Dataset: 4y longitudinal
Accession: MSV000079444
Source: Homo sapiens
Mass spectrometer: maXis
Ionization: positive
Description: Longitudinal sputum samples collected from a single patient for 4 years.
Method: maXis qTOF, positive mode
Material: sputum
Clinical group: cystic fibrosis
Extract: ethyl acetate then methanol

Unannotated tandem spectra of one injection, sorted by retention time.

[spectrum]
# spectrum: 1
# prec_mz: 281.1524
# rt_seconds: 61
m/z | Relative
----- | -----
136.078 | 999
176.899 | 290
212.919 | 265
91.058 | 251
263.906 | 220
230.928 | 215
208.030 | 203
110.071 | 198
137.085 | 179
165.066 | 176
193.047 | 174
200.065 | 174
107.050 | 171
115.052 | 171
200.949 | 171
111.068 | 169
138.088 | 169
229.877 | 164
118.088 | 162
134.058 | 162
221.920 | 162
239.930 | 162
156.034 | 159
147.043 | 157
207.057 | 157
132.097 | 154
264.907 | 154
276.896 | 154
166.889 | 150
226.043 | 150
190.005 | 147
233.892 | 147
120.052 | 142
236.860 | 142
119.047 | 140
275.206 | 140

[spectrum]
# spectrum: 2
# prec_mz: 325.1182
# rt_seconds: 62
m/z | Relative
----- | -----
174.053 | 999
175.060 | 103
251.926 | 84
104.055 | 81
129.102 | 78
251.156 | 77
124.077 | 76
180.954 | 76
290.905 | 75
181.064 | 74
224.036 | 74
264.888 | 74
286.917 | 74
253.904 | 73
239.107 | 70
317.200 | 70
269.923 | 69
134.944 | 68
138.938 | 66
217.049 | 66
252.925 | 66
122.022 | 63
197.069 | 63
214.929 | 63
171.150 | 62
189.099 | 62
198.911 | 62
280.014 | 62
291.065 | 62
170.968 | 61
263.904 | 61
276.902 | 61
309.902 | 61
208.025 | 60
221.062 | 60
281.899 | 60

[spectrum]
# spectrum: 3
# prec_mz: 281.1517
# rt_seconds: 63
m/z | Relative
----- | -----
136.076 | 999
269.920 | 319
134.063 | 312
263.901 | 295
119.053 | 289
248.954 | 272
109.076 | 256
127.891 | 256
176.896 | 249
251.907 | 242
165.055 | 236
207.989 | 232
204.921 | 229
276.912 | 229
138.076 | 222
182.056 | 216
103.957 | 212
110.068 | 206
187.919 | 206
246.925 | 206
279.096 | 206
167.017 | 202
120.079 | 199
151.087 | 199
255.960 | 196
155.093 | 189
161.961 | 189
194.904 | 189
222.110 | 189
130.108 | 183
166.966 | 183
201.926 | 183
208.025 | 183
231.930 | 183
153.102 | 179
178.954 | 179

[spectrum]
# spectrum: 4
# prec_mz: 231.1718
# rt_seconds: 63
m/z | Relative
----- | -----
209.953 | 999
198.920 | 806
212.919 | 725
110.063 | 709
165.931 | 653
174.896 | 653
197.088 | 620
132.901 | 556
155.917 | 548
128.991 | 540
176.897 | 540
194.907 | 532
186.938 | 516
133.982 | 508
129.100 | 491
138.950 | 491
206.928 | 483
173.079 | 475
185.900 | 475
111.076 | 467
126.911 | 467
142.981 | 467
126.965 | 459
156.905 | 459
168.925 | 459
183.916 | 459
155.088 | 435
158.968 | 435
116.935 | 419
169.928 | 419
212.833 | 419
136.075 | 411
102.951 | 403
176.989 | 403
196.921 | 403
148.920 | 395

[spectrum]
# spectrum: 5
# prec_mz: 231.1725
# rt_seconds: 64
m/z | Relative
----- | -----
176.902 | 999
152.952 | 579
115.966 | 510
173.098 | 475
212.925 | 475
116.002 | 462
200.949 | 455
120.954 | 441
115.086 | 434
107.977 | 427
148.961 | 427
181.914 | 420
168.970 | 413
196.942 | 407
167.081 | 393
101.951 | 379
129.106 | 379
194.907 | 379
191.934 | 372
106.968 | 358
110.074 | 358
173.908 | 358
162.909 | 351
179.970 | 351
130.088 | 338
140.918 | 338
209.992 | 338
97.998 | 324
116.930 | 324
182.967 | 324
180.029 | 317
201.949 | 317
204.946 | 317
116.973 | 310
197.936 | 310
203.036 | 303

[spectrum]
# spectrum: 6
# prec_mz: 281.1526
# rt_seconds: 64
m/z | Relative
----- | -----
136.076 | 999
263.910 | 467
101.951 | 452
269.922 | 434
236.906 | 429
98.958 | 382
260.919 | 372
158.928 | 368
91.053 | 353
219.923 | 344
170.966 | 339
189.891 | 339
130.106 | 330
214.868 | 330
277.910 | 325
145.064 | 320
185.927 | 320
242.917 | 320
151.927 | 311
172.076 | 311
182.063 | 311
183.913 | 311
116.056 | 302
120.085 | 302
185.100 | 297
203.056 | 297
231.928 | 297
117.935 | 292
200.071 | 292
107.046 | 288
161.994 | 288
240.942 | 288
255.111 | 288
259.125 | 288
270.914 | 288
147.092 | 283

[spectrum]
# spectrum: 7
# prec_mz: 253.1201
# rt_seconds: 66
m/z | Relative
----- | -----
120.082 | 999
198.921 | 612
140.918 | 487
236.946 | 458
234.947 | 441
200.927 | 377
212.916 | 370
158.927 | 338
183.914 | 322
216.932 | 306
218.937 | 300
232.959 | 277
201.924 | 268
216.953 | 264
113.065 | 226
125.989 | 219
90.956 | 206
136.945 | 203
221.950 | 203
230.055 | 203
190.020 | 193
210.933 | 193
167.915 | 190
97.988 | 184
240.936 | 184
98.980 | 180
173.971 | 180
195.910 | 180
210.956 | 180
235.966 | 180
142.989 | 177
160.911 | 174
176.899 | 174
110.071 | 168
115.082 | 168
216.973 | 158

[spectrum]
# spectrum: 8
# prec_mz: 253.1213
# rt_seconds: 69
m/z | Relative
----- | -----
236.949 | 999
120.083 | 879
218.938 | 546
200.936 | 406
221.926 | 403
234.946 | 403
194.931 | 380
213.925 | 373
216.935 | 320
107.979 | 316
195.911 | 283
167.917 | 250
136.946 | 246
192.884 | 246
222.927 | 243
230.934 | 243
238.916 | 240
190.912 | 236
134.042 | 226
115.039 | 220
164.006 | 220
183.913 | 216
187.957 | 216
190.943 | 213
172.052 | 210
176.935 | 210
191.011 | 210
231.925 | 210
140.921 | 203
198.931 | 203
138.051 | 200
142.040 | 200
221.020 | 200
111.984 | 196
124.113 | 196
165.014 | 193

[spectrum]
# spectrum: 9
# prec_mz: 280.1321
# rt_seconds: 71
m/z | Relative
----- | -----
120.082 | 999
101.948 | 478
237.887 | 434
175.086 | 391
183.916 | 339
200.070 | 321
252.925 | 300
172.081 | 295
97.076 | 291
178.013 | 291
234.932 | 291
160.992 | 282
184.973 | 282
202.069 | 282
245.898 | 282
116.068 | 278
230.932 | 278
193.949 | 269
182.061 | 265
209.882 | 261
220.036 | 256
144.078 | 248
152.953 | 248
173.056 | 248
183.895 | 248
107.046 | 243
134.072 | 243
185.032 | 243
196.915 | 243
178.954 | 239
240.895 | 239
165.901 | 235
195.903 | 235
221.079 | 235
156.977 | 230
191.036 | 230

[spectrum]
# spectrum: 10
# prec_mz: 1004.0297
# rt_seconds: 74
m/z | Relative
----- | -----
943.992 | 999
107.969 | 256
523.454 | 219
860.990 | 173
961.984 | 147
944.411 | 143
803.944 | 140
947.551 | 136
954.941 | 136
944.982 | 128
946.008 | 109
943.261 | 102
945.031 | 102
855.730 | 94
878.014 | 90
519.491 | 79
823.478 | 79
875.704 | 57
853.636 | 49
946.804 | 45

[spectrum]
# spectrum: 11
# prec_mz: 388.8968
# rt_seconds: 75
m/z | Relative
----- | -----
312.923 | 999
364.907 | 840
260.919 | 811
294.906 | 746
149.026 | 724
215.139 | 688
337.207 | 608
370.892 | 572
205.023 | 558
326.882 | 536
357.136 | 536
183.156 | 528
312.877 | 500
346.050 | 500
201.033 | 485
255.884 | 485
345.058 | 478
159.006 | 470
326.947 | 470
308.953 | 463
330.920 | 456
301.171 | 449
234.126 | 434
273.163 | 434
340.871 | 434
254.879 | 427
337.390 | 427
127.086 | 420
270.924 | 420
334.851 | 420
217.058 | 413
230.928 | 413
349.870 | 413
336.885 | 405
141.069 | 391
175.072 | 391

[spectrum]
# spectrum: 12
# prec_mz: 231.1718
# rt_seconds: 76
m/z | Relative
----- | -----
168.928 | 999
194.910 | 880
186.931 | 798
97.992 | 788
142.984 | 706
148.934 | 697
135.950 | 669
130.089 | 660
152.937 | 660
222.012 | 660
86.951 | 632
130.931 | 632
150.913 | 632
200.946 | 632
210.924 | 632
196.949 | 623
212.920 | 596
221.923 | 596
112.087 | 559
115.967 | 559
177.132 | 550
193.941 | 550
192.944 | 541
182.927 | 532
120.984 | 522
110.078 | 513
118.946 | 513
134.074 | 495
206.931 | 495
178.917 | 486
133.980 | 477
146.995 | 477
158.961 | 477
195.905 | 477
116.069 | 467
134.945 | 467

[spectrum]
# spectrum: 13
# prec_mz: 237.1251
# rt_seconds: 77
m/z | Relative
----- | -----
120.082 | 999
218.939 | 569
191.940 | 516
200.925 | 509
103.054 | 366
176.984 | 316
168.924 | 296
190.932 | 266
183.912 | 253
185.927 | 250
173.931 | 240
130.906 | 236
149.905 | 233
129.105 | 223
179.119 | 216
160.909 | 213
121.083 | 210
134.917 | 210
152.910 | 210
196.917 | 210
225.062 | 210
156.927 | 206
162.929 | 206
234.945 | 206
136.075 | 203
206.957 | 200
98.964 | 193
152.950 | 193
116.932 | 190
170.944 | 190
216.939 | 190
217.927 | 190
153.112 | 186
194.909 | 183
198.927 | 183
113.987 | 176

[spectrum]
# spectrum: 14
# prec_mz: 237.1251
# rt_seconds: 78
m/z | Relative
----- | -----
120.080 | 999
200.926 | 770
218.939 | 507
183.912 | 433
134.940 | 362
201.928 | 324
126.056 | 236
216.923 | 236
159.969 | 232
189.033 | 232
164.928 | 229
185.924 | 229
116.006 | 225
164.948 | 225
182.957 | 225
128.908 | 222
125.935 | 218
120.060 | 215
130.085 | 215
107.052 | 211
168.932 | 211
234.941 | 208
104.970 | 204
136.905 | 204
198.919 | 201
97.992 | 197
121.991 | 197
122.090 | 197
138.126 | 197
160.904 | 197
116.913 | 193
182.860 | 193
200.953 | 193
136.931 | 186
146.911 | 186
171.927 | 179

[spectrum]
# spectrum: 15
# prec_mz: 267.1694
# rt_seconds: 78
m/z | Relative
----- | -----
180.949 | 999
120.080 | 948
227.925 | 491
260.196 | 487
246.907 | 474
129.104 | 436
147.113 | 432
234.149 | 419
134.942 | 339
147.045 | 339
173.131 | 322
199.097 | 322
231.936 | 318
111.095 | 313
120.952 | 300
101.972 | 296
166.087 | 292
199.957 | 292
216.976 | 292
154.944 | 284
110.073 | 279
204.921 | 275
212.961 | 275
230.930 | 275
103.052 | 267
119.048 | 267
194.055 | 267
175.117 | 258
211.121 | 258
253.977 | 254
261.949 | 254
184.943 | 245
198.961 | 245
255.047 | 237
113.069 | 233
115.086 | 233

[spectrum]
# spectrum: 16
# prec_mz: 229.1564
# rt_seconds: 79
m/z | Relative
----- | -----
200.946 | 999
116.073 | 382
168.960 | 372
146.911 | 347
124.018 | 326
120.036 | 316
156.937 | 316
109.099 | 296
155.922 | 296
174.010 | 290
184.970 | 290
119.945 | 285
124.113 | 285
188.932 | 285
133.924 | 280
167.017 | 275
192.969 | 275
128.953 | 270
167.919 | 270
98.976 | 265
116.947 | 265
158.977 | 265
176.902 | 265
97.988 | 260
110.071 | 260
116.006 | 260
170.968 | 260
209.960 | 260
101.946 | 255
155.043 | 250
176.984 | 250
194.908 | 250
120.965 | 240
185.019 | 240
207.212 | 240
212.929 | 240

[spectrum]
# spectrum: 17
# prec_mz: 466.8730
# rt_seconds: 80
m/z | Relative
----- | -----
350.880 | 999
368.888 | 715
388.889 | 594
316.855 | 519
371.877 | 519
299.047 | 500
383.684 | 493
258.738 | 480
279.033 | 480
332.389 | 480
352.874 | 474
336.862 | 443
370.882 | 436
364.881 | 417
329.843 | 411
334.857 | 411
450.897 | 411
217.093 | 405
320.366 | 405
166.057 | 392
182.040 | 392
376.896 | 386
408.021 | 386
328.926 | 379
418.854 | 379
430.237 | 379
440.987 | 373
276.893 | 360
289.139 | 360
255.114 | 354
137.143 | 348
380.164 | 348
393.318 | 348
327.959 | 341
261.057 | 335
332.871 | 335

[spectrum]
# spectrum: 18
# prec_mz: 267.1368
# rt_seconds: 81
m/z | Relative
----- | -----
120.081 | 999
134.942 | 536
130.085 | 335
116.931 | 296
121.082 | 251
230.931 | 230
236.951 | 212
129.103 | 191
176.906 | 180
237.939 | 178
146.058 | 175
188.066 | 167
200.933 | 167
179.087 | 162
184.946 | 162
202.945 | 162
234.147 | 162
203.067 | 160
225.128 | 157
91.055 | 154
138.988 | 154
248.972 | 154
103.056 | 149
183.915 | 144
214.932 | 144
149.060 | 139
142.929 | 133
152.956 | 131
168.928 | 131
158.099 | 128
150.058 | 125
170.939 | 125
264.940 | 125
119.051 | 123
178.061 | 120
181.096 | 120

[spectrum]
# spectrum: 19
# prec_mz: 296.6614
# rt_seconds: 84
m/z | Relative
----- | -----
147.111 | 999
129.102 | 497
225.911 | 481
136.082 | 421
250.960 | 416
252.931 | 405
185.932 | 389
223.965 | 373
257.251 | 362
273.953 | 362
130.063 | 346
187.117 | 346
198.951 | 346
260.081 | 346
214.996 | 340
119.053 | 335
155.123 | 330
139.089 | 324
267.906 | 319
270.934 | 319
139.039 | 313
235.997 | 308
126.090 | 302
195.942 | 302
215.133 | 302
122.027 | 297
198.081 | 297
213.100 | 297
214.918 | 297
251.913 | 297
278.910 | 297
280.981 | 297
165.099 | 292
253.126 | 292
277.138 | 292
121.101 | 281

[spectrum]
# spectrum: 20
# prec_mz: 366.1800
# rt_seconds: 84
m/z | Relative
----- | -----
305.875 | 999
315.908 | 958
366.183 | 758
297.936 | 749
325.872 | 741
269.920 | 666
262.948 | 608
325.833 | 599
182.093 | 591
290.920 | 583
130.070 | 566
296.931 | 566
302.886 | 566
207.115 | 549
231.076 | 549
316.216 | 533
157.062 | 524
288.936 | 524
331.392 | 524
166.085 | 508
218.056 | 508
243.109 | 508
254.161 | 508
318.066 | 508
221.107 | 500
252.881 | 500
264.115 | 500
155.080 | 483
330.889 | 475
127.085 | 466
187.107 | 466
229.105 | 458
288.858 | 458
364.261 | 458
288.896 | 441
294.183 | 441

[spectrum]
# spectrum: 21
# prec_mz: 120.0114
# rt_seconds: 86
m/z | Relative
----- | -----
116.932 | 999
106.070 | 774
91.059 | 725
103.058 | 516

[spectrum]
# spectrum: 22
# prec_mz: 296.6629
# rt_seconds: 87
m/z | Relative
----- | -----
147.115 | 999
216.944 | 722
242.939 | 684
261.919 | 676
269.915 | 638
234.900 | 599
240.939 | 599
200.058 | 561
209.090 | 561
215.919 | 561
263.029 | 538
110.071 | 515
152.949 | 515
232.925 | 507
132.079 | 500
240.152 | 492
211.112 | 484
188.112 | 476
232.874 | 476
275.252 | 476
149.075 | 469
202.968 | 469
257.251 | 461
272.069 | 453
258.923 | 446
120.080 | 430
214.069 | 430
231.112 | 430
261.057 | 430
271.908 | 430
104.051 | 423
107.050 | 423
196.089 | 423
199.971 | 423
226.944 | 423
240.130 | 423

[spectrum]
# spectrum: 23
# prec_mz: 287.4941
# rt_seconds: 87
m/z | Relative
----- | -----
242.926 | 999
244.935 | 993
262.925 | 572
169.107 | 470
134.940 | 457
234.093 | 433
234.870 | 433
199.046 | 421
222.134 | 415
252.952 | 415
230.932 | 409
240.130 | 403
279.914 | 403
126.058 | 397
111.095 | 391
261.920 | 391
249.179 | 385
159.036 | 379
235.084 | 379
269.916 | 379
185.133 | 373
212.923 | 367
129.104 | 361
163.151 | 361
189.072 | 355
191.939 | 355
194.063 | 355
269.155 | 355
194.105 | 349
245.916 | 349
247.965 | 349
110.076 | 337
130.067 | 337
230.036 | 337
107.091 | 331
182.889 | 331

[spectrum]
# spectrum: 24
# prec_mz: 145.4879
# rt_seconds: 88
m/z | Relative
----- | -----
115.968 | 999
124.975 | 986
142.982 | 765
133.980 | 681
106.004 | 564
134.941 | 477
97.959 | 460
122.018 | 422
98.976 | 305
116.931 | 305
134.980 | 293
88.955 | 280
134.954 | 280
106.961 | 276
140.949 | 276
97.994 | 272
119.072 | 268
98.956 | 263
104.053 | 263
125.973 | 263
118.065 | 251
143.981 | 234
126.038 | 230
100.934 | 217
121.978 | 213
117.057 | 209
107.960 | 205
84.965 | 196
124.014 | 196
129.059 | 196
142.846 | 176
104.010 | 155
127.001 | 117
143.098 | 75
125.133 | 59
134.023 | 59

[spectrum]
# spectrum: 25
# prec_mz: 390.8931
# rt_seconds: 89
m/z | Relative
----- | -----
370.881 | 999
278.852 | 459
360.363 | 459
366.879 | 446
273.913 | 440
301.029 | 440
372.895 | 427
235.084 | 415
342.928 | 415
276.886 | 408
259.087 | 402
327.170 | 402
371.875 | 402
294.904 | 396
222.926 | 390
102.053 | 383
290.895 | 377
319.882 | 377
318.879 | 371
348.067 | 371
154.947 | 364
351.368 | 364
332.868 | 358
188.082 | 352
245.872 | 352
270.145 | 352
117.061 | 346
149.027 | 339
156.011 | 339
230.928 | 339
158.918 | 333
202.082 | 333
115.086 | 327
272.936 | 327
320.888 | 327
321.390 | 327

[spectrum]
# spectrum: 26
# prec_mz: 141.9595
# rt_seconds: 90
m/z | Relative
----- | -----
116.932 | 999
124.977 | 601
122.925 | 483
132.074 | 474
115.059 | 440
120.052 | 440
115.968 | 432
130.065 | 356
116.947 | 254
101.048 | 169

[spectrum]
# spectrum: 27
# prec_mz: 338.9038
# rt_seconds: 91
m/z | Relative
----- | -----
234.905 | 999
310.907 | 930
270.918 | 774
287.882 | 754
120.081 | 735
239.089 | 725
290.896 | 725
247.107 | 715
314.909 | 705
323.906 | 705
217.102 | 696
278.956 | 696
251.916 | 685
291.904 | 685
337.262 | 685
173.079 | 676
284.857 | 656
333.053 | 656
129.104 | 646
265.131 | 646
315.876 | 646
220.089 | 637
256.900 | 637
178.912 | 627
333.130 | 627
91.055 | 617
227.103 | 617
216.885 | 607
235.117 | 598
233.092 | 588
246.091 | 588
268.959 | 588
278.133 | 588
110.071 | 578
129.066 | 578
143.114 | 578

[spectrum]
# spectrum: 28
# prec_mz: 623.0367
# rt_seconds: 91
m/z | Relative
----- | -----
623.038 | 999
540.005 | 543
438.429 | 355
468.789 | 340
600.251 | 340
480.131 | 335
510.332 | 325
530.783 | 314
293.150 | 309
510.800 | 284
478.989 | 279
436.967 | 264
426.304 | 259
485.790 | 259
532.733 | 259
541.011 | 259
205.100 | 254
446.874 | 254
480.798 | 249
479.873 | 243
540.023 | 243
470.507 | 233
580.814 | 233
337.210 | 228
351.961 | 228
413.993 | 223
558.016 | 223
356.377 | 218
549.739 | 218
476.879 | 213
444.093 | 208
227.082 | 198
302.897 | 198
476.227 | 198
520.603 | 198
250.063 | 193

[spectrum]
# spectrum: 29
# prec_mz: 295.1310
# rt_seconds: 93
m/z | Relative
----- | -----
120.082 | 999
166.088 | 568
186.095 | 380
231.111 | 359
278.905 | 332
183.111 | 304
173.131 | 298
129.101 | 274
236.959 | 267
143.034 | 263
242.922 | 263
157.071 | 257
251.913 | 250
253.131 | 246
144.061 | 243
218.945 | 243
214.915 | 240
260.910 | 240
207.889 | 229
222.947 | 229
103.052 | 226
201.118 | 226
239.908 | 226
155.128 | 222
278.164 | 222
223.890 | 219
235.135 | 219
129.122 | 215
212.942 | 215
261.926 | 212
276.969 | 212
138.023 | 209
160.009 | 209
167.047 | 205
179.999 | 205
210.084 | 205

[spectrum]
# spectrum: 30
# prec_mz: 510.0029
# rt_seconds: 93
m/z | Relative
----- | -----
370.883 | 999
357.347 | 465
196.971 | 444
400.833 | 444
419.779 | 418
448.879 | 386
507.760 | 375
471.168 | 370
414.292 | 360
312.053 | 354
391.871 | 354
449.849 | 344
459.026 | 344
445.869 | 338
402.157 | 328
457.356 | 322
388.892 | 317
174.055 | 312
404.275 | 312
169.094 | 307
352.387 | 307
443.318 | 301
446.836 | 296
409.893 | 291
462.850 | 285
301.886 | 270
352.869 | 270
373.254 | 270
446.803 | 270
292.908 | 264
354.876 | 264
424.846 | 264
444.807 | 264
339.165 | 259
431.828 | 259
232.088 | 254

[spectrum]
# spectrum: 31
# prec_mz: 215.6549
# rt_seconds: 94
m/z | Relative
----- | -----
186.967 | 999
192.000 | 766
200.953 | 748
197.955 | 515
176.934 | 509
158.930 | 496
178.912 | 471
183.951 | 440
191.945 | 427
192.036 | 427
179.983 | 421
152.954 | 408
198.962 | 408
193.966 | 390
100.994 | 383
134.974 | 383
156.962 | 371
170.939 | 371
180.954 | 371
181.994 | 371
183.908 | 364
143.918 | 352
146.993 | 352
147.984 | 339
168.079 | 339
188.022 | 339
109.101 | 333
164.984 | 333
170.968 | 333
115.054 | 327
125.985 | 327
107.050 | 320
150.918 | 314
196.022 | 308
196.924 | 308
148.983 | 295

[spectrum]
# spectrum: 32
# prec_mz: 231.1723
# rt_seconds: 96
m/z | Relative
----- | -----
116.071 | 999
194.908 | 856
212.920 | 646
142.962 | 485
199.926 | 443
196.915 | 425
130.967 | 395
190.954 | 395
200.940 | 395
97.000 | 377
121.050 | 377
144.997 | 377
197.916 | 365
146.915 | 359
191.956 | 353
176.899 | 347
161.958 | 341
214.955 | 341
147.913 | 329
154.019 | 329
155.922 | 329
143.997 | 323
173.924 | 323
188.011 | 311
149.907 | 305
178.920 | 299
205.942 | 299
121.076 | 293
168.928 | 293
179.925 | 293
88.963 | 287
167.913 | 287
186.136 | 287
109.028 | 269
176.946 | 269
175.138 | 263

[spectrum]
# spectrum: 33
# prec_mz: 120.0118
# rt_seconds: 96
m/z | Relative
----- | -----
116.928 | 999

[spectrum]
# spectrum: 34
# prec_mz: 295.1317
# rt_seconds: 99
m/z | Relative
----- | -----
120.082 | 999
166.087 | 354
116.933 | 320
121.086 | 283
134.944 | 223
195.917 | 181
269.919 | 179
262.919 | 170
213.877 | 166
215.899 | 166
188.033 | 164
160.927 | 144
224.896 | 144
278.921 | 144
102.056 | 141
182.935 | 139
103.056 | 137
160.990 | 137
183.113 | 137
152.927 | 135
179.911 | 135
201.915 | 135
286.897 | 133
206.989 | 130
273.114 | 130
158.928 | 128
260.923 | 128
138.023 | 126
152.951 | 126
210.913 | 126
281.933 | 126
131.052 | 124
154.059 | 124
276.026 | 124
97.075 | 119
150.002 | 119

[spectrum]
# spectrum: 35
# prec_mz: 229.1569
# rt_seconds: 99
m/z | Relative
----- | -----
200.952 | 999
194.909 | 818
145.928 | 749
141.962 | 553
146.913 | 553
182.937 | 553
147.918 | 545
191.942 | 538
116.932 | 530
118.929 | 484
183.951 | 477
178.983 | 469
173.931 | 454
95.087 | 447
207.040 | 447
140.005 | 439
119.083 | 424
134.937 | 424
171.046 | 424
184.968 | 424
100.938 | 409
152.955 | 409
176.981 | 409
116.072 | 401
142.929 | 401
128.951 | 394
160.922 | 394
214.917 | 394
212.925 | 386
161.913 | 379
164.042 | 379
206.963 | 371
146.956 | 363
163.991 | 363
117.933 | 356
164.930 | 356

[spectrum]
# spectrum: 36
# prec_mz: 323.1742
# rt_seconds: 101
m/z | Relative
----- | -----
113.072 | 999
120.082 | 898
198.954 | 813
287.915 | 711
254.875 | 660
290.906 | 660
255.098 | 643
278.913 | 643
114.074 | 635
291.894 | 635
223.931 | 626
141.068 | 618
216.086 | 593
291.919 | 593
263.872 | 584
201.901 | 567
230.926 | 567
299.923 | 567
245.879 | 559
276.866 | 559
263.074 | 550
162.940 | 542
281.896 | 542
300.909 | 542
200.890 | 533
221.928 | 533
227.037 | 533
168.050 | 517
217.137 | 517
121.092 | 508
100.072 | 500
215.113 | 500
158.923 | 491
166.082 | 491
215.139 | 491
244.881 | 491

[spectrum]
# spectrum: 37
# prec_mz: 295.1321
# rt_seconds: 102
m/z | Relative
----- | -----
120.081 | 999
166.092 | 611
269.916 | 606
239.939 | 601
149.060 | 552
158.926 | 492
254.069 | 378
222.935 | 368
230.931 | 368
234.075 | 368
206.891 | 363
165.918 | 353
253.914 | 343
218.930 | 328
260.919 | 328
111.095 | 313
251.052 | 313
101.951 | 308
117.997 | 303
292.098 | 303
112.007 | 298
152.927 | 293
262.906 | 293
212.917 | 288
260.897 | 288
266.926 | 288
116.932 | 283
121.086 | 283
261.904 | 283
208.886 | 278
264.914 | 278
168.929 | 273
203.919 | 273
271.911 | 273
287.082 | 273
143.994 | 268

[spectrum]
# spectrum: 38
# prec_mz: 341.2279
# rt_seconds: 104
m/z | Relative
----- | -----
110.072 | 999
111.072 | 439
242.921 | 409
276.167 | 356
274.225 | 329
236.174 | 310
275.905 | 276
315.919 | 276
330.396 | 269
254.176 | 261
268.917 | 261
293.787 | 261
219.068 | 257
332.711 | 257
235.148 | 254
251.127 | 254
267.040 | 254
230.873 | 250
289.900 | 250
227.139 | 246
273.897 | 242
252.918 | 235
268.111 | 235
299.893 | 235
224.892 | 231
248.884 | 227
296.156 | 227
270.930 | 223
288.885 | 223
319.726 | 223
269.916 | 220
310.722 | 216
203.919 | 212
211.899 | 208
262.937 | 208
259.930 | 204

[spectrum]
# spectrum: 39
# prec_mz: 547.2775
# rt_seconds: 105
m/z | Relative
----- | -----
173.133 | 999
241.078 | 619
329.159 | 428
382.161 | 412
115.962 | 407
455.111 | 375
397.350 | 370
516.244 | 370
384.804 | 360
410.445 | 349
196.095 | 344
380.882 | 344
414.511 | 344
468.795 | 338
384.347 | 333
444.299 | 333
448.866 | 328
223.075 | 322
378.838 | 322
240.108 | 317
445.924 | 317
185.097 | 307
118.979 | 296
377.979 | 296
127.091 | 291
258.114 | 285
343.898 | 285
364.820 | 285
460.229 | 285
201.124 | 280
204.019 | 280
207.109 | 280
353.876 | 280
194.909 | 275
228.133 | 275
448.812 | 275

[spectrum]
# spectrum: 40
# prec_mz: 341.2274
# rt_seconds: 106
m/z | Relative
----- | -----
276.912 | 999
299.899 | 992
333.206 | 881
110.072 | 793
313.895 | 632
253.159 | 610
280.878 | 610
263.173 | 595
330.878 | 558
283.140 | 551
253.045 | 543
285.883 | 543
330.400 | 521
281.926 | 514
223.890 | 500
226.147 | 478
254.170 | 478
281.187 | 470
216.909 | 463
218.065 | 463
294.873 | 463
252.919 | 448
276.168 | 448
314.918 | 448
240.179 | 441
261.057 | 441
282.911 | 441
318.904 | 441
246.897 | 426
260.929 | 426
138.065 | 419
315.215 | 419
319.726 | 419
332.708 | 419
277.177 | 411
227.031 | 404
